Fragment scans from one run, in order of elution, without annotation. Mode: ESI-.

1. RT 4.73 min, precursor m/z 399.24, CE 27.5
#mz	int
145.71	8
172.70	9
249.06	9
276.07	10
293.15	37
294.24	11
294.86	64
312.15	12
324.27	10
331.06	15
337.04	12
351.48	8
353.20	42
354.95	100
356.34	12
363.20	27
370.99	33
373.01	11
380.23	15
381.07	49
382.07	12
388.92	11

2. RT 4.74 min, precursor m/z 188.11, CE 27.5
#mz	int
79.95	11
82.99	3
96.96	100
98.30	4
98.98	4
111.08	4
125.07	19
143.00	7
144.84	3
156.98	3
168.97	14
170.80	6

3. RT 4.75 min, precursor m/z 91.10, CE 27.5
#mz	int
58.88	5
71.03	7
88.94	4
90.93	100

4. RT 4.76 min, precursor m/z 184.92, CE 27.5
#mz	int
68.98	12
81.19	4
89.04	69
90.02	6
96.98	23
98.78	3
109.15	5
115.00	21
123.02	7
124.87	13
134.93	4
140.12	32
140.96	79
143.13	6
153.03	14
157.10	5
165.08	5
165.92	18
166.92	100
168.83	9
185.11	64

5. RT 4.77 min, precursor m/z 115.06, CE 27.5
#mz	int
70.89	19
97.07	3
115.06	100

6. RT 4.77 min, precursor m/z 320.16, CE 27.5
#mz	int
276.17	100
277.31	10

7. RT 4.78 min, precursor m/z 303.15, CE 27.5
#mz	int
231.13	100
259.21	13

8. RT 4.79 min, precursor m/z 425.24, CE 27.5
#mz	int
362.91	19
381.13	100
382.12	18

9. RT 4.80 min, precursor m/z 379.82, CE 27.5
#mz	int
348.03	100

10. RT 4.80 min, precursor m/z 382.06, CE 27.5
#mz	int
348.29	4
349.16	35
350.03	100

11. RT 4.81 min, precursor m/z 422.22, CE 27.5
#mz	int
123.92	21
202.99	5
232.10	12
256.07	20
257.02	3
316.10	100
317.14	14

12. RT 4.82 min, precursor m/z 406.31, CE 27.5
#mz	int
288.20	36
306.19	3
332.18	25
362.25	100
363.26	9

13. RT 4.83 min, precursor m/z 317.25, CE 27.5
#mz	int
255.26	6
272.18	8
273.23	100
274.20	4

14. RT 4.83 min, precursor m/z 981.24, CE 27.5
#mz	int
961.70	17
966.57	100
967.53	4

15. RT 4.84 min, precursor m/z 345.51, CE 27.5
#mz	int
271.23	4
280.41	49
281.45	100
282.45	53
283.53	7
313.26	4
324.46	12
325.45	30
326.47	19
327.41	4

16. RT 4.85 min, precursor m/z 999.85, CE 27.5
#mz	int
980.51	24
985.41	100

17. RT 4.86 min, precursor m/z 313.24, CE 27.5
#mz	int
251.28	100
252.21	11
295.16	35
296.21	6

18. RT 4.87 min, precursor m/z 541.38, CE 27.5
#mz	int
379.37	100
380.36	20
421.26	11
497.22	7
500.23	4
508.30	8

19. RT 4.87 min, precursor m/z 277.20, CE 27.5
#mz	int
205.05	44
206.14	7
221.13	7
233.11	100
234.18	15

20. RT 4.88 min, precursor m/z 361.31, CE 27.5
#mz	int
299.21	100
300.26	19
317.28	22
318.37	4
325.25	3
343.21	40
344.29	11

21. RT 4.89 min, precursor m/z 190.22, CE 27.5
#mz	int
189.34	9
190.17	100

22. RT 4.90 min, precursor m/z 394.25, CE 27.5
#mz	int
127.93	32
265.16	58
266.27	4
350.28	21
376.19	100
377.23	9

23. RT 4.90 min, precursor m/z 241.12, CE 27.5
#mz	int
83.04	3
110.99	7
128.99	100
195.20	4
197.12	5
221.16	4
223.07	71
224.16	5

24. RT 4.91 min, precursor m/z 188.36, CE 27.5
#mz	int
111.07	2
142.82	2
144.05	1
159.19	1
163.07	1
169.25	5
188.17	100

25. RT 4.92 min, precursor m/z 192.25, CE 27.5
#mz	int
191.22	100
192.21	20

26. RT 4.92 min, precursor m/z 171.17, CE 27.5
#mz	int
127.04	2
153.08	1
171.06	100

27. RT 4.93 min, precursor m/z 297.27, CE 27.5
#mz	int
97.08	4
151.05	100
225.05	47
241.14	4
253.20	3
269.11	3

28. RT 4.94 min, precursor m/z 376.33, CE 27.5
#mz	int
234.19	10
257.28	9
289.20	5
294.24	3
298.20	12
301.20	25
302.24	4
303.25	4
305.13	9
311.06	6
313.24	11
314.25	12
331.27	15
332.12	6
341.12	4
343.09	100
344.24	13
357.26	14
358.21	89
359.31	26
360.20	26
361.14	4

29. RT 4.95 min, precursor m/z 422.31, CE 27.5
#mz	int
123.94	45
150.90	4
202.99	17
229.03	3
232.12	22
256.02	28
257.02	5
314.22	5
316.11	100
317.14	13
390.12	4
392.24	4
406.30	4
407.30	3

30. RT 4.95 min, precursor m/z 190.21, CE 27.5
#mz	int
82.98	1
130.81	2
144.80	1
146.05	1
147.06	1
157.54	2
158.94	1
163.07	3
165.94	1
168.80	1
170.61	2
171.28	1
172.87	2
175.02	1
190.22	100

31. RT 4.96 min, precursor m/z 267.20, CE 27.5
#mz	int
85.00	3
157.08	37
167.11	9
169.01	3
179.17	63
180.12	6
181.16	11
195.02	9
204.59	4
205.20	10
209.21	3
221.03	4
222.11	6
223.25	100
224.23	18
225.23	7
233.94	3
249.07	80

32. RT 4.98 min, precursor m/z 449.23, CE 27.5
#mz	int
243.00	20
285.12	4
355.30	7
385.20	100
386.20	23
404.33	6
431.21	7
432.15	4

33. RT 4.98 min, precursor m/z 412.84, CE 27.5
#mz	int
368.97	100

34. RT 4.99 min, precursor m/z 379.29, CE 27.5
#mz	int
141.31	43
143.00	100
235.28	88
236.19	58
253.63	55
261.02	38
263.21	59
274.18	32
292.20	27
297.46	22
315.43	54
316.27	67
319.42	28
335.00	49
342.05	58
342.99	96
348.00	22
352.97	24
356.76	19
360.22	43
363.61	31
369.64	55

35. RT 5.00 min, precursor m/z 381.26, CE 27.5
#mz	int
142.96	51
153.96	100
159.21	20
173.07	33
226.24	27
239.32	22
251.15	42
293.21	20
318.19	10
337.37	37
347.89	31
349.09	71
360.00	8
362.44	52
363.33	8

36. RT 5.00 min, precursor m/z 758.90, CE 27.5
#mz	int
354.18	4
356.17	4
379.24	100
380.22	50
401.13	6
467.29	15
474.96	12
475.70	5
476.32	7
477.10	9
595.50	8
637.82	4
655.11	15
667.85	9
672.52	5
696.08	14
713.42	17
714.49	24
725.36	17
740.90	17
741.55	10
742.17	4

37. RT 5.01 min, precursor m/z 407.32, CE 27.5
#mz	int
251.20	5
289.19	13
325.32	6
327.29	13
343.32	79
344.40	26
345.30	100
346.33	24
353.29	15
354.34	5
371.32	13
389.28	7

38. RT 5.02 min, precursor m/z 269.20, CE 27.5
#mz	int
169.07	33
171.12	6
195.20	5
197.06	10
223.15	20
224.25	5
233.13	4
249.22	8
251.13	100
252.23	7

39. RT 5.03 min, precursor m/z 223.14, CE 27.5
#mz	int
95.98	15
98.11	3
124.10	10
141.04	100
179.12	4
195.16	8
205.12	7
222.95	5

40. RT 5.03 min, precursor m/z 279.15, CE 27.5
#mz	int
233.07	86
234.11	5
235.25	5
261.05	100
262.07	5

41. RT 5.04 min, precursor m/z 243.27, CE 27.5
#mz	int
85.00	3
141.10	14
197.18	100
198.16	8
199.24	4
207.14	7
223.09	9
225.19	13

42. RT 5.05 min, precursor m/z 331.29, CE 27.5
#mz	int
313.30	100
314.30	23
331.21	4

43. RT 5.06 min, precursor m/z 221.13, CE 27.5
#mz	int
123.05	5
177.02	100
203.13	9

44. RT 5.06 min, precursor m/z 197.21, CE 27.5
#mz	int
82.92	1
151.05	1
152.09	1
153.04	3
153.93	1
165.01	3
169.13	1
179.10	18
180.19	2
181.15	1
197.09	100

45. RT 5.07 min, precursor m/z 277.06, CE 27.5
#mz	int
205.10	44
233.14	100

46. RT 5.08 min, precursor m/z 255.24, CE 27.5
#mz	int
97.04	4
113.04	24
140.99	100
142.10	4
211.20	7
237.04	28

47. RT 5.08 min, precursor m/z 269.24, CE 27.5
#mz	int
127.06	10
139.05	26
140.99	23
155.05	13
157.08	19
197.15	4
221.37	4
223.21	8
225.19	100
226.22	15
250.42	11
251.21	62
252.20	13
269.28	5

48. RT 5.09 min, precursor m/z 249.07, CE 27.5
#mz	int
205.19	100
206.16	6

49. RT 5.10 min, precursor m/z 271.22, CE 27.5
#mz	int
143.01	6
144.06	3
155.01	4
223.24	3
225.22	87
226.26	24
227.08	4
251.24	3
252.29	9
253.23	100
254.27	12

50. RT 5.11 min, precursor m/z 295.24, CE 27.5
#mz	int
183.07	9
185.06	69
186.15	4
188.95	5
251.30	3
277.17	100
278.20	11

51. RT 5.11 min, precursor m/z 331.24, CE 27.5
#mz	int
313.30	100
314.31	23
331.30	5

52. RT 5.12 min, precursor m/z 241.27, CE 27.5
#mz	int
141.04	100

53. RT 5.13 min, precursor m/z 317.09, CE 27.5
#mz	int
273.11	100

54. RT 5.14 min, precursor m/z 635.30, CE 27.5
#mz	int
245.08	7
307.07	8
407.23	100
408.22	17
463.30	9
481.27	25
482.45	4
543.19	13

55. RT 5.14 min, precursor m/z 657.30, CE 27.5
#mz	int
244.98	31
253.20	12
328.96	47
403.11	6
481.31	100
482.31	21
565.19	43
566.35	10

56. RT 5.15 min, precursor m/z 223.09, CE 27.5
#mz	int
179.05	4
205.11	100
223.26	50

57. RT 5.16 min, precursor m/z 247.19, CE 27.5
#mz	int
149.12	8
203.12	100
229.21	3

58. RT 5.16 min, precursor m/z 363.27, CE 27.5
#mz	int
111.05	8
135.76	8
154.88	5
232.20	13
237.26	6
244.18	18
248.30	10
269.52	38
283.30	5
288.41	14
291.53	55
292.41	5
295.59	4
301.22	6
317.78	20
319.40	100
330.10	36
333.24	7
342.11	13
344.25	8
345.38	91
349.30	13

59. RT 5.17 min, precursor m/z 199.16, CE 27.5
#mz	int
181.12	1
199.13	100

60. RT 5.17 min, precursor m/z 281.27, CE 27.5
#mz	int
97.00	5
163.05	81
167.33	4
169.13	8
189.00	5
206.41	48
207.03	100
221.24	3
235.06	11
236.24	18
237.11	20
245.20	4
247.15	13
249.43	4
251.15	4
261.24	11
262.53	9
263.16	97
264.07	21
281.31	72

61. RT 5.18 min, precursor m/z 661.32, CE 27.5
#mz	int
245.12	7
279.32	3
307.07	5
433.28	100
434.32	23
489.35	9
507.26	26
508.37	4
569.23	13

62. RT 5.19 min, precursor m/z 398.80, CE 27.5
#mz	int
281.18	4
288.16	5
291.15	6
311.32	3
327.37	4
331.31	11
335.35	3
342.46	8
353.46	10
354.24	47
355.24	32
356.20	9
370.13	100
371.28	15
381.26	7
396.15	6
397.08	6

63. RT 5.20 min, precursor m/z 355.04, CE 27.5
#mz	int
178.26	9
199.05	22
230.25	14
249.33	9
267.11	9
273.33	9
294.88	21
296.19	16
297.27	100
298.13	23
309.02	10
310.15	32
311.31	64
312.34	16
313.16	12
319.10	15
324.14	11
327.25	100
336.29	26
337.26	41
339.32	33
340.25	11

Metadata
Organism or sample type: Rattus norvegicus
Acquired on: Thermo Q Exactive Orbitrap
Sample: method: negative mode, reversed phase C18-PFP; material: brain tissue; chromatography: Reversed phase; ACE Excel 2 C18-PFP (100 x 2.1mm, 2um)
Study: Cocaine administration and withdrawal
